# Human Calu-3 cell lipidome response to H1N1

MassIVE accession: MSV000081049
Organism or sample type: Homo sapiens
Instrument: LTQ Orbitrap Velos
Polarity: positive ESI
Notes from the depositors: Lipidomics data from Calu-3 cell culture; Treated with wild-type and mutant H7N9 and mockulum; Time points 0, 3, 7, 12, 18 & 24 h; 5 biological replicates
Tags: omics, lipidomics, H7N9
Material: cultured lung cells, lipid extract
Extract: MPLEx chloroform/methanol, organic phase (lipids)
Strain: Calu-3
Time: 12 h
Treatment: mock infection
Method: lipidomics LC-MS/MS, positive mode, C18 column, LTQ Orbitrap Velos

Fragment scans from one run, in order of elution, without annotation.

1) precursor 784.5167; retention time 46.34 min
184.0507   0.25
203.1726   0.26
219.2463   0.34
263.2886   0.37
435.3537   0.44
437.4831   1.00
446.2836   0.69
510.6216   0.35
521.2314   0.57
564.3841   0.27
566.5037   0.36
681.6117   0.27
711.5918   0.63
769.4591   0.48

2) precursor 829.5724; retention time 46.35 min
184.0705   0.71
185.0744   0.11
191.1181   0.04
203.1706   0.04
211.9648   0.03
219.1709   1.00
269.1865   0.04
410.2598   0.04
418.9977   0.04
469.3240   0.05
474.4874   0.04
499.9979   0.04
539.8349   0.04
758.2391   0.04

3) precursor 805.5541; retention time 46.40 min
149.0082   0.02
152.0045   0.27
184.0708   0.09
219.1707   0.21
241.1523   0.17
370.1686   1.00
411.3876   0.02
588.3317   0.71
801.5499   0.03

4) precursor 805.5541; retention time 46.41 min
241.1742   0.08
370.1397   0.55
588.3459   1.00

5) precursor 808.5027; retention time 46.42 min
241.1824   0.06
242.1206   0.05
370.1638   0.39
371.1885   0.45
372.1811   0.23
588.4240   0.20
589.4082   0.79
590.3937   1.00
749.6653   0.03

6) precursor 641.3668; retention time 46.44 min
194.9439   1.00
227.1554   0.11
256.2732   0.15
301.7608   0.15
335.8569   0.15
341.2913   0.13
447.1568   0.12
455.3774   0.16
517.5264   0.48
525.3888   0.13
583.5515   0.34
585.4297   0.15
597.6056   0.11
623.4944   0.67

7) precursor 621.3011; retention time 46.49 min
159.0782   0.06
213.1595   0.04
215.1394   0.14
223.0483   0.13
243.1704   0.04
271.2016   0.24
279.1101   0.23
335.1726   0.14
377.0862   0.04
433.1476   0.28
453.1160   0.15
509.1769   0.37
565.2401   0.05
621.2968   1.00

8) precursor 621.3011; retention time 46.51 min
215.1724   0.06
241.2775   0.12
271.2489   0.16
279.2021   0.13
321.1329   0.06
335.2366   0.23
351.1585   0.11
377.0836   0.07
415.2698   0.09
433.2134   0.44
509.3005   0.52
565.2569   1.00
603.4757   0.15
604.6008   0.10

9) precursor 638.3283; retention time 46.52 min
146.9790   0.02
184.0703   1.00
185.0737   0.33
186.0750   0.15
393.0818   0.04
394.0872   0.03
514.4519   0.08
525.1725   0.04
526.1754   0.11
581.2384   0.02
582.2366   0.27

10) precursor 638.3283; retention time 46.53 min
183.9904   0.25
185.0404   0.12
186.0456   0.02
283.2718   0.03
357.2552   0.03
405.8711   0.03
481.2631   0.03
514.6115   0.09
581.3339   0.11
582.2390   1.00
583.3290   0.02
620.3527   0.09
621.4310   0.11
630.0223   0.04

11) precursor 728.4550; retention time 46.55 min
184.0784   1.00
206.1022   0.07
380.3136   0.08
448.2761   0.08
473.3875   0.04
571.6404   0.05
639.5605   0.08
667.7136   0.05
670.3461   0.08
671.5702   0.04
673.5115   0.09
683.4250   0.08
721.6367   0.09
723.2827   0.12

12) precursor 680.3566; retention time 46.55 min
184.0704   1.00
185.0740   0.29
186.0747   0.12

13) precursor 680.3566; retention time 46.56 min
184.0177   1.00
185.0364   0.32
186.1179   0.10
662.5594   0.05
663.4715   0.03

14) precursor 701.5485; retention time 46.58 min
183.9863   1.00
518.5394   0.03
641.6287   0.08
642.4303   0.27
683.6216   0.14

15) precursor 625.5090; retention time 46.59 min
91.0530   0.27
93.0686   0.24
95.0843   0.46
97.0999   0.17
105.0684   0.21
109.0996   0.28
119.0838   0.31
121.0994   0.31
133.0991   0.24
135.1148   0.26
203.1763   0.23
265.2489   0.18
339.2840   1.00
625.5084   0.46

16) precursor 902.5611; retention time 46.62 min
184.0052   0.23
466.1858   0.22
638.5555   0.19
707.9738   0.23
842.6838   1.00
843.6466   0.66
849.5642   0.47
854.5530   0.35
859.0288   0.23
866.6469   0.23
870.5249   0.26
880.3993   0.19
884.5266   0.48
885.6843   0.41

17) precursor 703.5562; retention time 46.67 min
183.9948   1.00
185.0257   0.23
186.0623   0.07
485.2766   0.03
644.5358   0.07
685.6578   0.12
686.6539   0.03

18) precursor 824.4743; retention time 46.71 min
146.9790   0.02
184.0703   0.35
305.9760   0.11
306.9760   0.04
388.1390   0.02
455.5328   0.01
605.3032   0.01
606.3079   0.03
639.3984   0.01
641.4998   0.04
647.4575   0.01
765.4794   0.01
765.5745   0.01
824.4731   1.00

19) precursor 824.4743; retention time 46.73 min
306.0802   1.00
387.0945   0.29
566.2510   0.30
605.4897   0.19
606.4185   0.27
700.5502   0.36
705.7163   0.25
711.7571   0.24
734.5245   0.18
755.4675   0.23
761.4747   0.48
767.6017   0.26
781.1943   0.30
818.6746   0.40

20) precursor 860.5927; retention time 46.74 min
184.0551   0.69
264.3272   0.17
285.0332   0.24
505.9382   0.14
634.1213   0.24
642.4195   0.31
675.4744   0.32
758.6841   0.27
774.2668   0.20
800.5602   0.27
801.7869   0.70
834.1719   0.13
842.9122   1.00
843.6782   0.91

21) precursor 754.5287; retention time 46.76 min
183.9817   1.00
185.0197   0.02
453.2096   0.02
476.1345   0.02
568.6913   0.03
695.4937   0.09
696.6168   0.09
698.3273   0.05
736.6937   0.05
737.5884   0.05

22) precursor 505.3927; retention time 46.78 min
181.0586   0.05
281.0283   0.18
304.0111   0.06
403.0467   0.16
445.4800   0.49
461.1852   0.14
470.5459   0.16
487.5137   1.00
488.2573   0.44

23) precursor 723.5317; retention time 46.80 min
146.9796   0.13
184.0706   0.02
500.4741   0.03
518.4851   0.02
540.4667   1.00
664.4574   0.38
723.5324   0.04

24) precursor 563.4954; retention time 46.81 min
95.0843   0.45
97.0999   0.19
109.0997   0.30
111.1152   0.12
121.0994   0.21
123.1152   0.18
135.1148   0.21
137.1305   0.10
149.1304   0.11
151.1457   0.07
233.2229   0.07
239.2330   0.09
251.2332   0.16
563.4941   1.00

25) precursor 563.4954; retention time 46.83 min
125.1001   0.11
135.0414   0.11
233.2198   0.29
237.2061   0.28
239.2849   0.46
251.2651   1.00
252.2626   0.10
253.2983   0.13
265.3127   0.16
307.1424   0.22
339.4041   0.12
423.1158   0.20
489.4873   0.14
545.4525   0.22

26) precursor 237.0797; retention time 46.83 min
116.9665   0.94
134.9767   0.12
152.9870   0.03
195.0332   1.00
237.0800   0.05

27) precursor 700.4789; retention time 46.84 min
146.9795   1.00
184.0704   0.10
413.1996   0.03
495.4330   0.46
517.4147   0.76
641.4053   0.55
700.4777   0.33

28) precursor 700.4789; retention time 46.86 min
517.5028   0.12
518.5675   0.06
641.4442   1.00
642.4814   0.28
670.4800   0.02

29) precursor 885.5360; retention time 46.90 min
95.0839   0.05
184.0703   1.00
185.0736   0.11
269.2211   0.04
283.0141   0.81
284.0164   0.15
285.0193   0.11
339.2844   0.10
390.9743   0.05
540.4659   0.22
603.5101   0.12
625.5054   0.26
651.6585   0.05
664.4548   0.13

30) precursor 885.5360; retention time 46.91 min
184.2206   0.07
282.9863   0.37
283.9808   0.24
285.0729   0.17
547.3564   0.12
579.3544   0.08
624.5914   0.19
625.6005   1.00
700.5906   0.13
723.5662   0.62
724.5302   0.10
775.2354   0.07
829.4714   0.17
867.6819   0.19

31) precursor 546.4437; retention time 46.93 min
137.1154   0.04
221.1181   0.06
337.1876   0.04
469.3867   0.04
472.3834   0.04
486.3882   0.15
487.4277   0.05
490.4023   0.08
503.5592   0.04
504.4813   0.08
528.6260   0.47
529.4755   1.00
536.0133   0.04
538.0479   0.09

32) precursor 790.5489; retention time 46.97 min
183.9968   0.16
509.0240   0.09
518.4396   0.09
572.4495   0.08
586.0500   0.09
605.5157   0.24
607.5885   0.12
649.3934   0.14
694.5219   0.16
701.5320   0.10
755.8037   0.16
772.6091   0.48
773.4517   0.08
790.5557   1.00

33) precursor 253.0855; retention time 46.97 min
95.0842   0.12
108.9250   1.00
109.0994   0.13
116.9664   0.60
126.9352   0.14
132.9612   0.23
150.9528   0.09
150.9710   0.05
168.9815   0.79
192.9992   0.11
195.0331   0.39
196.1669   0.08
211.1448   0.08
235.1998   0.06

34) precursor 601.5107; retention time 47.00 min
93.0686   0.23
95.0843   0.66
97.0999   0.21
107.0840   0.20
109.0997   0.43
121.0994   0.31
123.1151   0.24
135.1148   0.23
149.1301   0.13
163.1456   0.17
263.2327   0.09
265.2482   0.12
339.2844   0.10
601.5098   1.00

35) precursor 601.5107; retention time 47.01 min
239.2034   0.07
247.1782   0.04
263.1990   0.14
265.2599   0.10
271.1700   0.06
289.2693   0.07
313.2738   0.09
319.2926   0.13
321.2697   0.04
339.2974   0.37
345.2777   0.28
509.6093   0.05
527.5408   0.05
601.5170   1.00

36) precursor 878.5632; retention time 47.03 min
309.2990   0.11
615.3557   0.10
660.4446   0.11
664.7267   0.17
695.6423   0.11
773.3312   0.15
774.6364   0.12
791.5195   0.63
793.5242   0.15
818.7859   0.15
819.6954   1.00
841.8044   0.19
846.7488   0.16
860.3877   0.41

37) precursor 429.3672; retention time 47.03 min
98.9830   0.08
149.0940   0.08
163.1095   0.18
165.0886   1.00
175.1093   0.06
177.0884   0.10
191.1037   0.12
201.1244   0.04
205.1193   0.14
219.1347   0.10
233.1501   0.06
247.1657   0.04
401.3358   0.05
429.3664   0.32

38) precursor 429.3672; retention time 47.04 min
163.0983   0.18
165.0389   1.00
175.1567   0.09
177.0653   0.05
191.0822   0.06
205.0651   0.24
219.1067   0.12
233.1318   0.05
303.2458   0.05
317.3109   0.05
318.9257   0.13
373.3227   0.05
401.3558   0.28
411.3864   0.33

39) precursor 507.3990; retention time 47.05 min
223.1166   0.06
224.9902   0.08
235.0554   0.09
250.3068   0.08
270.2618   0.12
297.1168   0.06
381.2265   0.16
423.0450   0.06
435.3977   0.06
447.3418   0.30
451.2511   0.10
488.8337   0.07
489.5751   1.00
495.7223   0.08

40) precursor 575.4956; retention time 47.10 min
93.0686   0.11
95.0842   0.56
97.0999   0.20
107.0840   0.10
109.0996   0.38
111.1152   0.10
121.0994   0.27
123.1151   0.23
135.1148   0.23
137.1303   0.10
149.1302   0.13
263.2331   0.10
265.2482   0.11
575.4952   1.00

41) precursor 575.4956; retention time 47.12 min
135.1576   0.17
149.1003   0.19
219.2516   0.20
237.2460   0.46
239.1919   0.27
245.2243   0.16
247.2440   0.22
263.1843   0.46
265.1740   0.77
293.3605   0.12
313.2336   1.00
319.3156   0.49
339.3333   0.35
501.4944   0.41

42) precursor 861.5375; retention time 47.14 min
265.0770   0.19
602.6162   0.68
633.3749   0.23
635.4182   0.23
641.3487   0.18
700.5948   0.85
724.6671   0.15
775.4944   0.39
777.7238   0.38
801.0654   0.22
802.8737   0.31
803.5092   0.38
804.5707   0.16
844.4894   1.00

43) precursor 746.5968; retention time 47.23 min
184.1080   1.00
185.0404   0.15
364.2636   0.48
476.5481   0.13
509.1322   0.16
602.6377   0.12
614.7103   0.11
622.5988   0.15
623.8939   0.11
640.3667   0.26
648.8619   0.20
661.1373   0.12
726.2714   0.29
728.6316   0.14

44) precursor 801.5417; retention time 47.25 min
184.1073   0.42
185.1158   0.12
219.2621   1.00
241.2515   0.09
317.2238   0.11
574.3684   0.17
589.5214   0.06
668.4862   0.09
671.8136   0.07
678.5485   0.10
703.5337   0.09
760.8701   0.09
783.9734   0.50
784.6997   0.78

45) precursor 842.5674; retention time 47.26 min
184.0283   0.36
227.1233   0.28
309.0328   0.38
477.3083   0.64
500.5807   0.59
723.0861   0.28
723.7000   0.30
730.2313   0.27
780.8531   0.36
781.8162   0.63
782.4885   0.35
783.4747   0.32
796.6559   0.42
824.6952   1.00

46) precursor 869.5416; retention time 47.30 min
311.3110   0.06
367.2037   0.07
514.5164   0.05
541.4283   0.07
559.4099   0.11
587.6044   0.07
609.0011   0.16
609.6356   1.00
627.6956   0.16
650.3864   0.07
723.6144   0.11
811.7365   0.08
851.5134   0.11
852.5917   0.11

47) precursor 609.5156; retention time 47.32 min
169.1504   0.16
225.1125   0.09
281.2793   1.00
311.2546   0.26
356.6843   0.11
367.3770   0.16
369.2505   0.15
421.3390   0.13
439.1413   0.08
524.5830   0.10
567.2980   0.20
591.5851   0.52
592.4199   0.18
600.0516   0.14

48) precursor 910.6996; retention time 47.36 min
282.9766   0.69
627.3835   0.18
628.4451   0.18
629.3939   0.18
648.5939   0.31
649.7013   0.28
650.6816   1.00
651.4730   0.24
745.4749   0.24
809.4827   0.16
826.5415   0.16
854.4813   0.20
892.7217   0.19
893.7303   0.27

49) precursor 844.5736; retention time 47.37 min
184.0705   0.37
247.2388   0.02
252.2643   0.13
255.2279   0.39
264.2645   1.00
282.2741   0.11
291.2271   0.03
502.4901   0.04
504.5064   0.03
520.4984   0.07
655.0596   0.02

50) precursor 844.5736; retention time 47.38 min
184.0939   0.10
255.2682   0.46
264.3239   0.53
502.5360   0.69
504.6628   0.14
520.5921   1.00
562.0970   0.11
659.6945   0.69
682.6611   0.10
757.4855   0.13
785.6936   0.15
788.2206   0.13
826.7760   0.36
827.9452   0.10

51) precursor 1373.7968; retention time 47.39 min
755.2897   0.23
799.2810   0.16
847.8524   0.20
907.6431   0.91
1064.8248   1.00
1087.4895   0.51
1116.8030   0.25
1316.0883   0.84

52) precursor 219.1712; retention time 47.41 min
107.0933   0.05
145.1503   0.16
157.0793   0.09
163.1787   0.12
177.1861   0.12
177.9696   0.14
203.1934   1.00

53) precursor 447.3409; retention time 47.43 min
85.1058   0.07
99.0778   0.08
141.0971   0.49
148.9482   0.03
287.9440   0.03
289.1405   1.00
307.1775   0.16

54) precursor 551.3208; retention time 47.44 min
327.0722   0.03
383.1353   0.30
439.1965   1.00
495.2581   0.15

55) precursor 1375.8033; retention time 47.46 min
539.3571   0.21
602.4191   0.19
802.6802   0.37
817.2679   0.15
841.9742   0.15
905.7714   0.15
984.6250   0.31
1031.7131   0.26
1290.8431   0.39
1314.6505   0.36
1343.4872   0.27
1346.6682   0.22
1357.1393   0.18
1357.9587   1.00

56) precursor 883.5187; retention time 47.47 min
282.9800   0.65
601.5371   0.24
623.5212   1.00
641.5709   0.06

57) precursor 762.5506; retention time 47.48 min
95.0843   0.06
97.0999   0.05
109.0997   0.05
121.0995   0.06
135.1149   0.06
149.1303   0.04
184.0706   1.00
185.0741   0.06
247.2383   0.08
265.2488   0.19
308.2901   0.04
339.2845   0.39
603.5257   0.43
621.5359   0.38

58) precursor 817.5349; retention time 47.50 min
184.0703   1.00
185.0739   0.15
198.9709   0.11
219.1708   0.49
262.0704   0.04
283.0140   0.36
327.2472   0.12
328.2527   0.09
455.4114   0.04
463.2161   0.05
535.5024   0.07
703.3503   0.04
708.3098   0.04
773.6221   0.04

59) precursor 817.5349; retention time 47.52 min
198.9620   0.09
282.9912   0.39
391.0374   0.07
449.2725   0.09
463.5597   0.31
535.5146   1.00
542.4526   0.09
575.6206   0.08
599.5944   0.10
688.5986   0.08
757.5375   0.11
758.7739   0.10
785.6130   0.10
799.6725   0.23

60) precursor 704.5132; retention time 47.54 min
183.9870   1.00
185.0615   0.17
363.3464   0.02
624.7841   0.03
687.0994   0.03
687.7355   0.02

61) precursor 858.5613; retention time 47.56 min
184.1788   0.48
283.0558   0.41
505.4265   0.11
576.6145   0.23
598.6248   1.00
659.4707   0.43
697.5924   0.25
708.6804   0.12
710.2814   0.12
712.7169   0.11
761.5430   0.14
783.6375   0.14
799.5538   0.23
841.2333   0.55

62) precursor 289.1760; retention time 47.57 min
97.0563   0.10
106.0995   0.41
107.0108   0.07
169.0656   0.06
174.9460   0.06
205.1518   0.11
207.2540   0.06
220.1732   0.05
229.2205   0.08
243.2990   0.15
247.0937   0.25
253.2763   0.25
271.2195   1.00
272.1901   0.21

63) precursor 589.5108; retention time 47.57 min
93.0686   0.11
95.0842   0.56
97.0999   0.29
107.0840   0.12
109.0997   0.34
111.1152   0.18
121.0994   0.47
123.1151   0.19
135.1148   0.43
137.1304   0.11
149.1302   0.23
251.2332   0.21
265.2485   0.18
589.5093   1.00

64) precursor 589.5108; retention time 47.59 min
135.0383   0.13
233.2034   0.19
247.2298   0.18
251.1917   0.79
252.2934   0.08
265.1966   1.00
279.2263   0.09
307.3312   0.12
321.3562   0.21
515.6049   0.22
528.3972   0.08
546.4551   0.09
571.5602   0.18
572.5062   0.10

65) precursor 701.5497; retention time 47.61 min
184.0247   1.00
185.0856   0.16
219.1994   0.03
220.1965   0.04
275.0941   0.05
373.1550   0.04
484.4340   0.15
524.3127   0.09
604.7350   0.05
642.4252   0.08
643.5015   0.27
647.3879   0.03
655.9310   0.04
684.7092   0.19

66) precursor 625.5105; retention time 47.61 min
91.0530   0.70
93.0686   0.43
95.0842   1.00
97.0999   0.31
105.0684   0.51
109.0996   0.59
117.0681   0.41
119.0839   0.64
121.0995   0.48
131.0835   0.48
133.0992   0.46
339.2841   0.57
341.3000   0.84
625.5089   0.96

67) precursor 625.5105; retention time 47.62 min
157.1449   0.03
159.0625   0.03
170.9652   0.03
183.2016   0.04
195.0526   0.03
201.1796   0.03
267.1503   0.04
269.1874   0.08
313.2641   0.08
339.3535   0.83
341.2594   1.00
343.6580   0.04
361.2625   0.12
369.4391   0.05

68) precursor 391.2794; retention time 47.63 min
149.0305   0.27
205.1414   0.15
237.2123   0.21
250.9660   0.67
260.9498   0.27
279.2824   0.94
297.3269   0.35
303.1905   0.51
330.2855   0.40
331.2095   1.00
353.2805   0.27
355.3817   0.95
373.3347   0.73
374.3742   0.36

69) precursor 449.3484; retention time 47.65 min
86.0506   0.10
141.0519   0.50
142.1674   0.49
143.1382   0.06
289.2156   0.52
290.1657   0.84
291.1700   1.00
307.2708   0.05
308.1303   0.12
309.1382   0.24
389.2422   0.06
393.1512   0.05
431.4087   0.20
432.2804   0.10

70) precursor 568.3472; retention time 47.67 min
177.1282   0.06
368.2838   0.05
384.2238   0.03
428.2565   0.19
476.1255   0.04
491.4392   0.04
493.2315   0.04
510.3749   0.06
521.5840   0.03
523.5381   0.04
532.1002   0.04
533.5776   0.04
550.2974   0.88
551.3721   1.00

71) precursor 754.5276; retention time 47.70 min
184.0514   1.00
356.3705   0.05
476.4372   0.04
504.4064   0.05
561.8364   0.04
587.5207   0.04
631.3743   0.03
635.5808   0.04
660.4357   0.05
695.4836   0.12
696.6825   0.04
710.7065   0.05
719.1710   0.05
736.7958   0.09

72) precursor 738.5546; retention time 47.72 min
184.1052   1.00
211.0881   0.08
245.1051   0.11
247.1680   0.12
265.2763   0.25
321.3691   0.11
340.3069   0.12
476.3797   0.12
482.5074   0.08
526.6115   0.10
603.6388   0.45
665.6782   0.11
679.4624   0.18
720.6230   0.17

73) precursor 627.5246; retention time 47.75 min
189.1628   0.15
201.1536   0.19
265.2587   0.42
271.1947   0.22
289.2581   0.21
321.3266   0.25
339.3404   0.24
340.2995   0.14
341.3167   0.37
342.3320   0.18
343.3818   0.14
345.2105   1.00
553.4993   0.26
571.7135   0.12

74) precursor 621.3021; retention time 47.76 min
147.1146   0.04
159.0780   0.04
213.1604   0.03
215.1396   0.10
223.0481   0.11
243.1704   0.04
271.2014   0.22
279.1102   0.15
335.1721   0.13
377.0851   0.04
433.1473   0.27
453.1154   0.11
509.1770   0.26
621.2998   1.00

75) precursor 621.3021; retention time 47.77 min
215.2227   0.02
241.1875   0.05
271.2404   0.08
279.1132   0.04
295.1106   0.02
321.0616   0.03
335.2458   0.14
377.1217   0.05
433.1743   0.15
453.0803   0.04
509.2829   0.21
565.3549   0.52
603.7846   0.01
621.3084   1.00

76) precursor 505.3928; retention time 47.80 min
155.0541   0.11
342.2799   0.16
367.2356   0.10
417.3207   0.13
427.4001   0.17
445.4904   0.23
447.2636   0.18
469.6778   0.12
470.3099   0.12
487.5055   1.00
488.3202   0.94
493.8085   0.11
496.2743   0.17
496.9594   0.35

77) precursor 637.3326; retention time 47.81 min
184.0705   0.13
281.1263   0.05
311.1363   0.08
337.1878   0.05
347.1718   0.03
367.1980   0.11
375.1068   0.06
385.2085   0.03
431.1684   0.37
525.1708   0.06
541.3367   0.04
581.2318   0.09
605.3063   0.07
637.3320   1.00

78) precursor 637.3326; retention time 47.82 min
375.0745   0.02
431.2784   0.07
581.3603   1.00
605.3862   0.08

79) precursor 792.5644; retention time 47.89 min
184.0466   0.85
184.8441   0.30
437.3454   0.35
463.4116   0.52
497.4765   0.29
503.8841   0.27
519.6948   0.37
706.5665   0.31
732.9531   0.56
733.5844   1.00
758.9078   0.26
760.7437   0.21
774.8007   0.26
783.8822   0.27

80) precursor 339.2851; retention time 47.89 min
93.0687   0.05
95.0843   0.23
97.0999   0.18
107.0841   0.07
109.0997   0.17
111.1153   0.07
121.0995   0.17
123.1152   0.07
135.1149   0.15
149.1303   0.09
163.1457   0.04
247.2384   0.05
265.2488   0.06
339.2846   1.00

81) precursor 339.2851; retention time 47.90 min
81.1012   0.08
95.1268   0.12
109.0722   0.12
121.0664   0.13
123.0775   0.08
135.0872   0.20
137.1632   0.09
149.1111   0.17
163.1361   0.08
191.1996   0.07
247.2158   0.46
265.2323   1.00
321.2527   0.16
322.2447   0.08

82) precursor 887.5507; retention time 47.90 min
106.8732   0.05
115.1154   0.05
184.0704   1.00
185.0742   0.09
310.2325   0.05
318.2340   0.05
325.3802   0.06
339.7081   0.05
345.2735   0.12
426.7780   0.05
560.2496   0.05
571.5048   0.07
627.5242   0.48
758.1600   0.07

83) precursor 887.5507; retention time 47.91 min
345.2416   0.03
545.4266   0.04
559.4352   0.03
589.7646   0.05
603.4078   0.02
623.5129   0.03
627.6776   1.00
802.6372   0.03
813.8770   0.02
825.8402   0.03
831.7172   0.02
869.7197   0.20
870.6051   0.03
885.7080   0.03

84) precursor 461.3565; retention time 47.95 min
149.0925   0.16
155.2044   0.46
167.0573   0.25
197.0739   0.16
289.2171   0.18
303.3496   0.25
307.1533   0.68
321.2847   1.00
341.3567   0.18
404.4336   0.27
405.4206   0.28
443.2664   0.42
444.3527   0.27
445.5193   0.17

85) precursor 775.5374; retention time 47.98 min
184.0446   1.00
185.0919   0.31
272.0609   0.15
339.2629   0.32
475.3238   0.10
549.4952   0.15
666.3678   0.11
685.7665   0.12
687.9666   0.21
716.4921   0.14
719.5076   0.18
748.7759   0.15
757.6224   0.58
766.9801   0.18

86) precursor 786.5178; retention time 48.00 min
184.0010   0.64
395.3119   0.04
522.6007   0.03
568.3527   0.04
601.5475   1.00
645.7027   0.07
660.5149   0.03
674.0569   0.03
688.6003   0.09
699.5287   0.03
726.8441   0.05
727.7063   0.03
768.5728   0.24
769.5297   0.03

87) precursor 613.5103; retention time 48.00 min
91.0531   0.21
93.0686   0.14
95.0843   0.37
97.0999   0.12
105.0685   0.17
109.0997   0.24
119.0840   0.23
121.0993   0.12
123.1151   0.10
133.0992   0.17
203.1762   0.19
327.2847   1.00
381.2940   0.11
613.5073   0.38

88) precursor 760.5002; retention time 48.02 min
184.0136   0.23
575.5392   1.00
619.5958   0.14
701.4973   0.05
742.6462   0.04

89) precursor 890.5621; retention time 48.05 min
287.0136   0.65
506.4597   0.16
550.6514   0.19
556.3585   0.15
629.7443   0.23
672.3315   1.00
763.4330   0.17
792.8683   0.22
803.5247   0.34
804.1373   0.16
872.5153   0.46
873.2325   0.16
881.9689   0.18
890.5602   0.79

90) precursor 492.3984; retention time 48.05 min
124.9984   0.07
184.0714   0.07
224.2338   0.10
233.0765   0.04
236.2335   0.65
252.2643   0.09
254.2447   0.11
262.7049   0.04
264.2644   1.00
270.2398   0.08
282.2750   0.17
346.8593   0.04
453.1119   0.04
477.1129   0.04

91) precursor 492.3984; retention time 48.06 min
236.2237   0.13
250.1179   0.05
257.2587   0.09
260.8859   0.14
282.2799   0.13
335.1566   0.06
340.0001   0.06
358.2008   0.07
374.4397   0.06
388.3094   0.04
404.1335   0.04
437.4365   0.04
474.5143   1.00
483.4138   0.07
